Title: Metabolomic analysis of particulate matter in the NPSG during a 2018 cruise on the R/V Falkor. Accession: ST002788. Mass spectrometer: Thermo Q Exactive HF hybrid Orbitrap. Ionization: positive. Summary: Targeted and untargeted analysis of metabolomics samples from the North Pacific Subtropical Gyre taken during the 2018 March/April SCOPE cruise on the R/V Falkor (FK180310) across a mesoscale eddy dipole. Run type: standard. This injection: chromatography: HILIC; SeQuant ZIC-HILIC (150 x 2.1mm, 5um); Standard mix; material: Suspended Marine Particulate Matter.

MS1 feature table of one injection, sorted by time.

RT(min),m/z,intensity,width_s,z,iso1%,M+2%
15.13,195.025,1.6e5,27,-,-,-
15.14,120.973,1.4e5,5,-,-,-
15.14,99.532,4.9e4,20,-,-,-
15.14,131.070,4.0e4,62,-,-,-
15.14,173.081,3.8e4,8,-,-,-
15.17,133.097,4.4e4,21,-,-,-
15.19,455.962,5.2e4,88,-,-,-
15.19,278.212,4.9e4,26,-,-,-
15.19,178.023,4.2e4,44,-,-,-
15.19,145.028,3.9e4,15,-,-,-
15.20,151.087,5.4e4,160,-,-,-
15.20,237.148,3.8e4,14,-,-,-
15.20,102.536,3.7e4,6,-,-,-
15.22,271.008,2.1e5,380,-,-,-
15.22,106.038,6.7e4,165,-,-,-
15.22,255.098,6.6e4,24,-,-,-
15.22,115.087,5.6e4,84,-,-,-
15.22,128.082,4.1e4,100,-,-,-
15.22,172.133,4.1e4,63,-,-,-
15.22,197.154,3.8e4,51,-,-,-
15.22,112.086,3.8e4,9,-,-,-
15.23,244.024,2.7e5,4,-,-,-
15.23,183.036,8.0e4,270,-,-,-
15.23,253.016,6.1e4,34,-,-,-
15.23,225.207,6.0e4,78,-,-,-
15.23,146.081,5.4e4,127,-,-,-
15.23,151.123,4.0e4,59,-,-,-
15.26,145.934,3.9e4,18,-,-,-
15.28,177.055,4.1e4,22,-,-,-
15.28,253.965,3.8e4,26,-,-,-
15.29,124.004,2.3e5,4,-,-,-
15.29,163.033,1.9e5,7,-,-,-
15.29,221.023,1.9e5,14,-,-,-
15.29,112.087,4.6e4,20,-,-,-
15.29,256.264,4.3e4,25,-,-,-
15.29,151.098,3.9e4,13,-,-,-
15.29,264.144,3.8e4,122,-,-,-
15.31,348.202,4.6e4,131,-,-,-
15.31,496.917,4.1e4,24,-,-,-
15.32,367.094,4.2e4,30,-,-,-
15.32,331.962,3.8e4,17,-,-,-
15.34,115.123,4.3e4,72,-,-,-
15.37,183.032,8.6e4,50,-,-,-
15.37,309.041,5.8e4,76,-,-,-
15.38,218.139,5.4e4,47,-,-,-
15.38,167.061,3.9e4,65,-,-,-
15.43,288.180,5.4e4,126,-,-,-
15.43,280.999,3.9e4,24,-,-,-
15.44,227.301,4.3e4,31,-,-,-
15.44,396.037,4.3e4,63,-,-,-
15.46,229.016,4.0e4,45,-,-,-
15.47,98.072,1.0e5,4,-,-,-
15.47,149.096,3.9e4,27,-,-,-
15.49,168.596,6.7e4,17,-,-,-
15.50,354.978,6.4e4,46,-,-,-
15.50,544.939,4.5e4,63,-,-,-
15.52,438.998,7.8e4,65,-,-,-
15.52,74.531,6.6e4,70,-,-,-
15.55,123.141,4.0e4,166,-,-,-
15.56,115.059,4.1e4,30,-,-,-
15.58,222.057,5.5e4,93,-,-,-
15.58,115.060,4.7e4,24,-,-,-
15.58,138.066,3.8e4,29,-,-,-
15.58,96.056,3.7e4,44,-,-,-
15.59,437.997,1.4e5,261,-,-,-
15.59,161.096,4.8e4,70,-,-,-
15.61,376.233,4.2e4,29,-,-,-
15.64,98.072,1.3e5,29,-,-,-
15.64,112.087,4.6e4,5,-,-,-
15.64,122.970,3.8e4,8,-,-,-
15.65,161.063,1.8e5,23,-,-,-
15.65,192.138,4.8e4,78,-,-,-
15.65,253.965,3.8e4,7,-,-,-
15.67,97.065,2.9e5,52,-,-,-
15.67,247.166,6.7e4,16,-,-,-
15.67,327.001,5.1e4,221,-,-,-
15.68,242.020,1.3e5,298,-,-,-
15.68,354.940,4.3e4,31,-,-,-
15.68,444.867,3.8e4,13,-,-,-
15.70,502.915,5.5e4,222,-,-,-
15.71,112.087,5.0e4,12,-,-,-
15.71,163.133,3.8e4,20,-,-,-
15.73,243.016,8.9e4,170,-,-,-
15.73,648.885,4.3e4,64,-,-,-
15.73,149.096,3.9e4,49,-,-,-
15.73,267.159,3.8e4,33,-,-,-
15.74,285.975,5.0e4,84,-,-,-
15.76,241.155,4.0e4,28,-,-,-
15.77,367.094,3.9e4,20,-,-,-
15.79,329.964,8.0e4,278,-,-,-
15.79,353.981,6.5e4,76,-,-,-
15.79,350.017,5.6e4,75,-,-,-
15.79,136.105,4.2e4,30,-,-,-
15.79,254.999,3.8e4,62,-,-,-
15.79,169.134,3.8e4,30,-,-,-
15.82,439.995,6.9e4,97,-,-,-
15.82,543.941,3.8e4,67,-,-,-
15.83,140.082,6.1e4,39,-,-,-
15.83,178.083,4.6e4,144,-,-,-
15.83,225.038,4.4e4,9,-,-,-
15.83,289.000,4.2e4,11,-,-,-
15.85,122.940,3.9e4,115,-,-,-
15.86,499.952,5.6e4,107,-,-,-
15.88,83.018,9.6e4,22,-,-,-
15.91,136.087,5.0e4,71,-,-,-
15.91,123.112,4.3e4,9,-,-,-
15.94,626.909,4.2e4,5,-,-,-
15.95,253.143,3.9e4,28,-,-,-
15.97,316.000,6.5e4,110,-,-,-
15.97,108.056,4.6e4,65,-,-,-
15.97,112.087,4.5e4,6,-,-,-
15.98,542.940,6.0e4,129,-,-,-
15.98,544.939,5.1e4,43,-,-,-
15.98,131.082,4.0e4,13,-,-,-
16.01,135.117,4.1e4,34,-,-,-
16.01,241.004,4.0e4,65,-,-,-
16.01,115.095,3.9e4,5,-,-,-
16.01,280.002,3.8e4,93,-,-,-
16.03,157.028,9.7e4,74,-,-,-
16.03,279.001,8.0e4,148,-,-,-
16.03,241.155,3.8e4,17,-,-,-
16.03,444.867,3.7e4,19,-,-,-
16.04,352.980,1.3e5,309,-,-,-
16.04,118.986,4.6e4,5,-,-,-
16.04,167.154,4.1e4,167,-,-,-
16.06,179.074,2.0e5,20,-,-,-
16.06,277.111,1.6e5,18,-,-,-
16.06,171.066,1.5e5,22,-,-,-
16.06,142.048,6.8e4,233,-,-,-
16.06,246.170,4.6e4,214,-,-,-
16.06,117.055,4.5e4,18,-,-,-
16.06,192.954,4.5e4,12,-,-,-
16.07,140.067,7.7e4,22,-,-,-
16.11,394.007,6.7e4,142,-,-,-
16.12,456.959,4.8e4,81,-,-,-
16.14,255.159,3.9e4,14,-,-,-
16.15,112.087,4.4e4,18,-,-,-
16.15,280.999,4.1e4,33,-,-,-
16.15,151.098,3.9e4,71,-,-,-
16.15,244.155,3.9e4,31,-,-,-
16.15,211.097,3.9e4,19,-,-,-
16.18,97.065,2.8e5,15,-,-,-
16.18,244.024,6.7e4,16,-,-,-
16.18,120.973,4.3e4,40,-,-,-
16.18,603.894,4.1e4,71,-,-,-
16.18,237.149,3.8e4,6,-,-,-
16.21,183.032,8.2e4,15,-,-,-
16.23,167.062,4.8e4,59,-,-,-
16.23,131.070,3.8e4,126,-,-,-
16.24,647.884,5.5e4,267,-,-,-
16.24,117.102,4.0e4,28,-,-,-
16.26,605.893,3.8e4,13,-,-,-
16.27,199.006,1.7e5,380,-,-,-
16.27,271.974,4.1e4,27,-,-,-
16.33,114.559,3.0e5,303,-,-,-
16.33,253.965,4.0e4,64,-,-,-
16.33,138.066,4.0e4,100,-,-,-
16.35,140.081,4.2e4,8,-,-,-
16.39,112.086,4.3e4,5,-,-,-
16.39,102.029,3.9e4,13,-,-,-
16.42,71.030,5.1e4,9,-,-,-
16.42,99.532,4.5e4,11,-,-,-
16.42,149.082,3.9e4,54,-,-,-
16.48,161.096,4.8e4,119,-,-,-
16.48,128.082,4.3e4,143,-,-,-
16.48,118.986,3.9e4,9,-,-,-
16.48,214.972,3.8e4,11,-,-,-
16.51,480.940,4.1e4,82,-,-,-
16.54,227.302,4.2e4,36,-,-,-
16.57,496.918,4.8e4,56,-,-,-
16.57,410.971,3.8e4,8,-,-,-
16.59,74.033,3.8e4,55,-,-,-
16.60,313.143,4.8e4,100,-,-,-
16.60,229.016,4.3e4,69,-,-,-
16.60,280.002,4.0e4,5,-,-,-
16.62,145.028,4.8e4,70,-,-,-
16.62,140.082,4.7e4,7,-,-,-
16.62,169.122,4.2e4,48,-,-,-
16.62,96.081,4.2e4,109,-,-,-
16.68,312.016,4.3e4,78,-,-,-
16.68,276.181,3.8e4,23,-,-,-
16.69,224.037,1.9e5,165,-,-,-
16.69,225.038,5.8e4,45,-,-,-
16.71,500.949,6.0e4,17,-,-,-
16.71,222.057,5.8e4,24,-,-,-
16.71,649.883,5.3e4,99,-,-,-
16.71,111.067,4.7e4,197,-,-,-
16.71,163.133,3.8e4,17,-,-,-
16.71,249.185,3.8e4,40,-,-,-
16.71,269.139,3.8e4,19,-,-,-
16.72,72.081,3.0e5,8,-,-,-
16.72,130.086,1.6e5,41,-,-,-
16.72,112.062,1.3e5,7,-,-,-
16.72,95.061,1.2e5,17,-,-,-
16.72,96.056,7.2e4,14,-,-,-
16.72,97.040,5.6e4,39,-,-,-
16.72,378.212,4.7e4,53,-,-,-
16.72,392.287,4.0e4,4,-,-,-
16.72,102.067,3.9e4,18,-,-,-
16.74,70.066,1.0e5,16,-,-,-
